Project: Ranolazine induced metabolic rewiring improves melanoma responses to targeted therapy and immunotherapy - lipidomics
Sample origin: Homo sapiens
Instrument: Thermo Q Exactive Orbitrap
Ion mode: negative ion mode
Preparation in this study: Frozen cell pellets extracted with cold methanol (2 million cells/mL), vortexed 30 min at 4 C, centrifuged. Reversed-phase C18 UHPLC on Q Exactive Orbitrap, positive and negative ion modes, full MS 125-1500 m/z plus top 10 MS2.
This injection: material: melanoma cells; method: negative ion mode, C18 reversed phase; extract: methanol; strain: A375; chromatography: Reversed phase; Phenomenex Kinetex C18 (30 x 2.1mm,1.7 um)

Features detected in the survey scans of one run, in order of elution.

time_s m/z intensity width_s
13 434.7681 3.1e5 7
15 338.9374 8.0e6 7
15 314.8932 5.4e6 6
15 316.8899 5.0e6 7
15 256.9343 4.1e6 7
15 292.8457 4.1e6 6
15 290.8487 3.4e6 5
15 258.9313 2.8e6 7
15 398.8932 2.6e6 6
15 396.8961 2.6e6 7
15 560.9025 2.4e6 6
15 478.8993 2.3e6 6
15 316.8722 2.2e6 7
15 398.8752 2.2e6 7
15 480.8965 2.2e6 7
15 294.8425 2.1e6 6
15 234.8866 2.0e6 6
15 232.8895 2.0e6 6
15 146.9820 1.9e6 5
15 318.8870 1.8e6 6
15 538.8553 1.8e6 5
15 536.8580 1.6e6 5
15 374.8308 1.4e6 6
15 400.8723 1.3e6 6
15 318.8691 1.3e6 7
15 456.8520 1.3e6 5
15 618.8613 1.3e6 6
15 514.8106 1.2e6 4
15 374.8488 1.2e6 6
15 376.8278 1.2e6 6
15 596.8145 1.2e6 5
15 454.8550 1.1e6 5
15 372.8516 1.0e6 5
15 456.8341 1.0e6 5
15 174.9302 1.0e6 6
15 188.0453 9.3e5 6
15 654.7726 9.3e5 5
15 516.8077 8.6e5 4
15 400.8901 8.5e5 5
15 656.7696 8.5e5 5
15 176.9273 8.0e5 6
15 540.8526 7.9e5 5
15 594.8168 7.9e5 5
15 572.7694 7.8e5 5
15 512.8135 7.6e5 5
15 630.7280 7.5e5 4
15 632.7250 7.4e5 4
15 598.8119 7.4e5 5
15 482.8937 7.3e5 5
15 376.8458 7.1e5 4
15 176.9094 6.4e5 7
15 236.8836 6.4e5 5
15 458.8490 6.4e5 4
15 148.9791 6.0e5 5
15 350.8035 5.8e5 5
15 176.0088 5.3e5 6
15 376.8101 5.2e5 6
15 214.0482 4.4e5 7
15 514.7923 4.1e5 5
15 180.0658 3.8e5 10
15 378.8249 3.6e5 6
15 378.8069 3.4e5 6
15 436.7659 3.0e5 6
16 362.9821 9.6e6 7
16 282.9580 8.1e6 7
16 280.9788 7.8e6 7
16 444.9851 6.4e6 7
16 258.9134 5.2e6 9
16 340.9342 4.8e6 9
16 364.9610 4.8e6 7
16 420.9407 4.6e6 6
16 340.9168 4.2e6 7
16 526.9882 4.2e6 7
16 178.9719 4.0e6 9
16 502.9440 3.8e6 7
16 422.9377 3.1e6 7
16 171.0267 3.0e6 6
16 198.9750 2.9e6 7
16 446.9642 2.8e6 7
16 422.9199 2.7e6 7
16 282.9756 2.6e6 7
16 584.9471 2.6e6 7
16 504.9412 2.4e6 7
16 212.0900 1.9e6 6
16 179.0554 1.9e6 5
16 260.9105 1.8e6 9
16 504.9229 1.7e6 7
16 200.9541 1.6e6 7
16 480.8783 1.4e6 7
16 528.9858 1.3e6 6
16 528.9671 1.3e6 6
16 620.8593 1.3e6 6
16 342.9135 1.2e6 7
16 260.9759 1.0e6 10
16 200.9720 1.0e6 7
16 130.0862 9.4e5 7
16 482.8755 8.8e5 6
16 458.8311 8.6e5 6
16 164.0708 7.8e5 7
16 239.0772 7.7e5 6
16 298.9318 7.5e5 8
16 246.0747 7.3e5 6
16 518.9177 6.6e5 6
16 350.0404 6.3e5 7
16 250.0309 6.1e5 10
16 318.8512 5.3e5 7
16 808.9095 5.0e5 6
16 260.8925 5.0e5 7
16 424.8990 4.8e5 5
16 610.9679 4.8e5 6
16 436.9145 4.6e5 7
16 380.9360 4.4e5 7
16 170.0429 4.3e5 7
16 356.8909 4.2e5 7
16 354.9114 4.1e5 7
16 462.9379 3.9e5 7
16 168.0422 3.8e5 13
16 740.8831 3.8e5 6
16 356.9083 3.7e5 6
16 432.0439 3.6e5 5
16 718.8358 3.6e5 5
16 253.0306 3.6e5 6
16 332.0343 3.1e5 6
16 684.9238 2.9e5 7
16 760.7390 2.6e5 5
16 407.9992 2.6e5 7
16 866.7869 2.5e5 5
16 380.9527 2.4e5 7
16 784.7843 2.2e5 5
17 141.0158 5.0e7 10
17 387.0264 2.3e7 6
17 305.0233 2.0e7 9
17 469.0294 1.4e7 6
17 223.0197 1.1e7 9
17 551.0328 7.5e6 6
17 633.0360 3.7e6 6
17 608.9917 2.8e6 6
17 715.0392 1.9e6 6
17 690.9946 1.7e6 6
17 485.0035 1.1e6 7
17 403.0005 1.0e6 7
17 417.0373 9.7e5 5
17 748.9535 9.6e5 6
17 608.9082 8.3e5 7
17 666.8673 7.9e5 6
17 460.9591 7.7e5 7
17 797.0423 7.6e5 6
17 624.9655 7.4e5 6
17 772.9976 6.7e5 7
17 378.9559 6.7e5 7
17 750.9510 6.5e5 6
17 335.0341 6.4e5 6
17 499.0403 6.2e5 5
17 632.9527 6.2e5 7
17 458.1002 5.6e5 5
17 376.0970 5.5e5 6
17 668.8655 5.3e5 6
17 714.9559 5.2e5 7
17 320.9972 5.0e5 7
17 706.9687 4.9e5 6
17 658.8796 4.8e5 6
17 586.8610 4.5e5 7
17 748.8707 4.0e5 7
17 731.0126 3.8e5 6
17 726.8250 3.8e5 6
17 866.8686 3.7e5 5
17 724.8259 3.7e5 6
17 764.9270 3.6e5 5
17 742.8803 3.6e5 6
17 602.9196 3.4e5 6
17 830.8745 3.3e5 5
17 750.8699 3.3e5 6
17 520.8956 3.1e5 7
17 728.9034 3.1e5 5
17 796.9595 3.0e5 6
17 667.9542 3.0e5 5
17 806.8294 3.0e5 6
17 808.8295 2.8e5 6
17 544.9402 2.8e5 7
17 786.8617 2.8e5 5
17 788.9716 2.8e5 6
17 890.9128 2.7e5 4
17 626.9649 2.6e5 5
17 774.9955 2.4e5 5
17 766.9251 2.4e5 5
17 296.9525 2.3e5 8
17 912.9594 2.3e5 5
17 912.8770 2.2e5 5
17 888.9142 2.2e5 6
17 416.0530 2.1e5 5
17 822.8857 2.0e5 5
17 660.7934 1.9e5 6
17 428.0685 1.7e5 6
18 567.0065 9.1e5 7
18 345.0157 8.7e5 6
18 542.9622 7.2e5 7
18 584.8636 6.7e5 7
18 690.9116 6.2e5 7
18 649.0096 6.2e5 7
18 427.0188 5.8e5 6
18 682.9240 5.1e5 6
18 291.0077 4.5e5 7
18 830.9564 4.3e5 6
18 772.9154 4.0e5 7
18 832.9546 3.7e5 6
18 402.9745 3.6e5 7
18 854.9999 3.5e5 6
18 610.9055 3.0e5 6
18 156.9899 3.0e5 11
18 544.9591 2.8e5 6
18 537.0168 2.6e5 5
18 706.8851 2.4e5 6
18 362.8987 2.3e5 6
18 854.9188 2.3e5 5
18 682.8407 2.2e5 6
18 692.9093 2.1e5 6
18 566.9234 1.8e5 5
18 600.8374 1.8e5 5
19 373.0107 5.4e5 7
19 165.0272 5.2e5 7
19 411.0376 4.7e5 5
19 320.9713 4.2e5 8
19 455.0139 4.0e5 7
19 386.9431 3.5e5 6
19 247.0311 2.8e5 6
19 493.0407 2.8e5 4
19 329.0345 2.7e5 6
19 296.9268 2.7e5 6
19 462.9566 2.6e5 8
19 492.9910 2.5e5 5
19 410.9875 2.4e5 6
19 127.0001 2.3e5 9
19 348.9663 2.0e5 6
23 189.0387 2.1e5 5
24 168.0018 2.2e5 6
30 134.8935 5.7e5 2
30 136.8905 1.9e5 2
46 158.9745 3.2e5 20
46 393.1112 2.6e5 11
46 457.0599 2.2e5 14
47 417.1555 2.8e7 14
47 403.1400 6.3e5 14
50 134.8935 3.9e5 50
74 217.0027 9.0e5 113
74 235.9735 6.5e5 98
74 234.9756 5.7e5 96
74 201.0250 3.6e5 103
74 236.9712 2.2e5 98
76 223.0281 5.2e5 10
77 239.0596 2.2e5 6
80 563.3530 3.3e5 3
99 265.1481 6.2e5 9
100 158.9746 3.3e5 8
102 297.1532 5.5e5 4
102 158.9745 3.5e5 2
105 501.6657 3.1e5 3
107 309.1745 2.6e5 7
107 514.6732 3.0e5 3
109 353.2006 1.9e5 5
110 311.1689 1.9e6 4
113 158.9745 4.2e5 11
114 269.2124 1.7e6 13
115 388.1557 9.6e5 4
116 293.1796 3.9e5 4
116 158.9745 4.4e5 4
117 325.1845 2.2e6 4
119 158.9745 4.5e5 2
121 343.1704 5.0e5 3
121 271.2281 2.4e5 11
122 199.1698 9.5e5 17
122 295.2280 4.5e5 12
124 158.9745 5.2e5 5
125 339.2001 1.6e6 3
125 283.2282 3.8e5 10
127 524.2786 1.9e5 5
128 500.2788 2.8e5 5
128 431.3016 7.0e5 5
128 433.3177 2.4e5 10
129 158.9745 5.7e5 3
129 225.1857 3.3e5 10
130 205.1593 3.6e5 4
132 297.2436 2.5e6 6
132 213.1856 5.9e5 17
132 599.3209 3.5e5 3
132 524.2996 3.1e5 3
132 158.9745 5.5e5 3
132 554.3466 1.1e6 3
134 473.2830 2.2e5 3
134 452.2786 3.7e5 3
135 580.3624 6.3e5 7
136 331.2129 2.7e5 3
137 317.1971 3.9e5 3
137 478.2941 7.6e5 6
137 303.1815 4.6e5 3
137 299.2593 1.7e5 24
138 361.2598 4.9e6 3
138 158.9745 9.6e5 6
138 239.2015 4.0e5 5
139 289.1659 4.7e5 4
139 275.1503 3.6e5 4
140 261.1344 3.7e5 3
141 227.2013 6.5e6 4
141 436.2835 7.6e5 4
141 223.0281 5.8e5 4
141 239.0596 2.5e5 3
145 327.2331 3.3e5 3
146 253.2172 4.5e6 4
146 158.9745 8.9e5 6
146 582.3780 7.4e5 3
147 325.2749 2.0e5 10
148 480.3097 1.7e6 4
148 241.2171 3.9e6 6
148 303.2331 3.0e5 4
150 381.3374 3.0e5 11
150 243.8993 2.8e5 45
150 566.3828 1.8e5 3
150 465.3044 1.5e6 3
150 279.2330 7.9e5 5
150 146.9649 7.4e5 111
150 341.2698 3.4e5 4
151 429.1074 4.1e5 5
151 389.2909 2.0e8 5
151 365.2463 5.9e6 4
151 158.9744 2.7e6 30
151 571.4945 3.2e5 7
151 173.0446 2.7e5 10
151 557.4789 2.2e5 5
152 375.2753 3.4e6 4
152 667.5331 1.7e6 3
152 659.5472 7.8e5 3
152 362.2676 6.0e5 5
152 141.0157 5.4e5 13
152 666.5365 4.2e5 3
152 329.2489 3.1e5 4
152 265.1480 2.8e5 9
152 583.4944 2.2e5 5
152 339.2905 1.9e5 42
152 311.1686 1.8e5 5
152 231.0871 1.7e5 25
153 223.0279 1.3e6 4
153 267.2330 8.3e5 6
153 239.0594 4.7e5 4
153 313.0784 1.8e5 4
153 464.3146 6.0e5 5
153 224.0271 1.7e5 4
154 430.1969 2.0e5 12
155 456.1944 1.7e5 12
155 323.2204 2.4e5 5
156 255.2328 9.7e7 4
156 585.5100 8.7e6 4
156 337.2361 2.0e6 4
156 533.4552 4.0e5 2
156 340.2104 3.0e5 4
156 270.1661 2.6e5 4
156 353.2100 1.7e5 3
156 146.9648 8.0e5 10
156 355.2853 2.7e5 5
156 313.1919 1.8e5 5
157 415.3066 1.5e6 4
157 429.1950 6.5e5 12
157 720.8967 2.2e5 3
157 159.9746 3.3e5 30
158 455.1915 5.6e5 12
159 281.2486 1.0e7 4
159 611.5257 7.2e5 3
159 363.2522 2.8e5 3
159 454.1949 1.7e5 12
159 399.0968 2.9e5 3
161 243.8991 2.3e5 5
161 599.5258 2.0e5 7
161 242.1760 1.9e5 3
161 390.3090 1.9e5 8
162 269.2486 3.2e6 5
162 369.3012 4.3e5 5
162 423.3848 3.1e5 11
163 503.1261 1.8e5 6
163 313.0786 4.6e5 4
163 165.0399 2.6e5 4
164 417.3221 1.7e8 4
164 393.2778 7.4e6 4
164 613.5413 4.2e6 4
164 403.3066 3.7e6 5
164 723.5960 8.9e5 3
164 715.6098 5.9e5 3
164 639.5571 4.1e5 4
164 627.5571 3.9e5 3
164 492.3465 3.6e5 3
164 722.5993 2.2e5 2
164 245.1028 2.0e5 25
164 470.2612 1.9e5 16
164 307.2642 1.8e5 5
165 295.2643 2.5e5 5
165 420.2971 3.2e5 5
166 457.2263 6.6e5 12
166 483.2229 3.2e5 13
167 447.3841 2.1e5 3
167 383.3171 2.7e5 6
168 865.5028 3.6e5 4
168 482.2540 3.2e5 4
169 283.2642 5.0e7 4
